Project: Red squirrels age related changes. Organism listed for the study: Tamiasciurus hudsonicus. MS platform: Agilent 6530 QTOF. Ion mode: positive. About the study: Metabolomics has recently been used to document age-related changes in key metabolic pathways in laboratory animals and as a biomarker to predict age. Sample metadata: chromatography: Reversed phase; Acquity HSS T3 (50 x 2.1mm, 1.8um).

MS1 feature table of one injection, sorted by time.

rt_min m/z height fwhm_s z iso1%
25.00 853.568 3.7e3 5 2 85
25.00 756.592 5.7e3 6 - -
25.00 182.968 4.3e3 4 - -
25.00 167.010 3.3e3 7 - -
25.01 84.960 2.1e4 8 - -
25.01 99.969 1.0e4 8 - -
25.01 752.558 8.5e3 5 1 54
25.01 140.995 8.5e3 8 - -
25.01 814.558 8.1e3 5 1 54
25.01 101.965 4.3e3 8 - -
25.01 774.545 4.0e3 5 1 57
25.01 142.990 3.6e3 8 - -
25.02 168.982 2.2e4 8 1 16
25.02 798.598 1.6e4 5 1 55
25.02 145.954 1.1e4 9 1 10
25.02 141.959 8.8e3 9 - -
25.02 173.961 4.9e3 9 - -
25.02 587.465 3.8e3 4 1 48
25.03 745.617 1.3e4 5 1 53
25.03 820.585 9.7e3 6 2 51
25.03 127.957 6.0e3 9 - -
25.03 116.986 4.7e3 8 - -
25.03 767.594 4.4e3 5 - -
25.03 810.070 3.6e3 4 - -
25.03 159.982 3.5e3 8 1 20
25.03 802.570 3.2e3 10 - -
25.04 504.346 5.2e3 4 1 36
25.04 413.776 3.9e3 4 - -
25.04 404.781 3.5e3 4 2 56
25.05 434.269 3.5e3 9 - -
25.05 826.560 4.2e3 12 - -
25.05 744.561 3.9e3 5 - -
25.05 819.067 3.4e3 6 - -
25.07 829.571 1.3e4 5 2 106
25.07 361.168 5.2e3 5 1 21
25.07 433.764 4.7e3 6 - -
25.08 838.567 6.6e3 4 2 83
25.09 718.575 1.4e4 5 1 51
25.11 818.072 8.5e3 7 1 32
25.11 827.061 4.2e3 9 2 83
25.16 790.605 6.4e3 6 - -
25.19 744.557 2.0e4 4 1 44
25.19 805.571 2.0e4 6 2 96
25.20 814.561 9.6e3 6 2 75
25.20 420.763 4.5e3 5 2 45
25.20 422.764 3.8e3 7 2 61
25.20 506.361 1.3e4 8 1 31
25.20 337.168 6.8e3 11 1 24
25.20 421.764 6.7e3 7 2 49
25.20 821.617 5.4e3 5 - -
25.20 434.276 4.7e3 7 2 68
25.20 870.557 3.6e3 13 1 57
25.20 888.528 3.1e3 15 1 50
25.21 816.570 4.2e3 5 2 59
25.22 782.584 1.2e4 11 - -
25.22 831.629 8.5e3 8 - -
25.22 424.782 4.8e3 5 2 62
25.23 783.596 6.3e3 7 - -
25.23 839.609 5.6e3 4 - -
25.23 830.584 5.3e3 6 2 92
25.24 437.785 9.5e3 5 2 56
25.24 834.085 4.7e3 6 - -
25.25 742.573 1.6e4 5 1 44
25.25 771.634 9.9e3 7 1 55
25.25 784.588 5.1e3 18 1 54
25.25 804.577 4.2e3 8 - -
25.25 379.771 3.1e3 5 2 53
25.26 391.771 3.8e3 6 2 58
25.27 766.572 2.2e4 6 1 50
25.27 816.587 1.3e4 7 - -
25.27 793.606 4.3e3 9 - -
25.28 406.778 4.4e3 6 2 47
25.30 759.600 4.2e3 5 - -
25.30 724.528 3.2e3 5 1 63
25.30 429.373 9.0e3 6 1 32
25.30 752.560 7.5e3 5 1 53
25.30 703.556 3.2e3 7 - -
25.31 702.542 6.0e3 5 - -
25.31 876.568 3.7e3 10 1 65
25.32 758.578 6.5e3 14 - -
25.32 821.617 6.3e3 6 - -
25.32 182.970 5.7e3 16 - -
25.32 780.564 4.8e3 9 - -
25.32 866.548 4.4e3 11 1 60
25.33 176.954 3.5e3 10 - -
25.34 818.604 2.2e4 6 - -
25.34 99.969 1.6e4 94 - -
25.34 842.599 6.3e3 8 - -
25.35 929.757 5.6e3 5 1 65
25.35 933.764 4.5e3 4 1 62
25.35 853.723 3.4e3 6 - -
25.35 804.587 3.1e3 5 - -
25.35 613.480 2.1e4 4 1 38
25.35 695.575 1.7e4 5 1 55
25.35 905.757 1.6e4 5 1 60
25.35 369.352 1.2e4 8 1 31
25.35 671.573 1.2e4 5 1 48
25.35 669.559 8.7e3 5 1 53
25.35 840.583 7.6e3 10 1 58
25.35 879.739 6.6e3 5 1 65
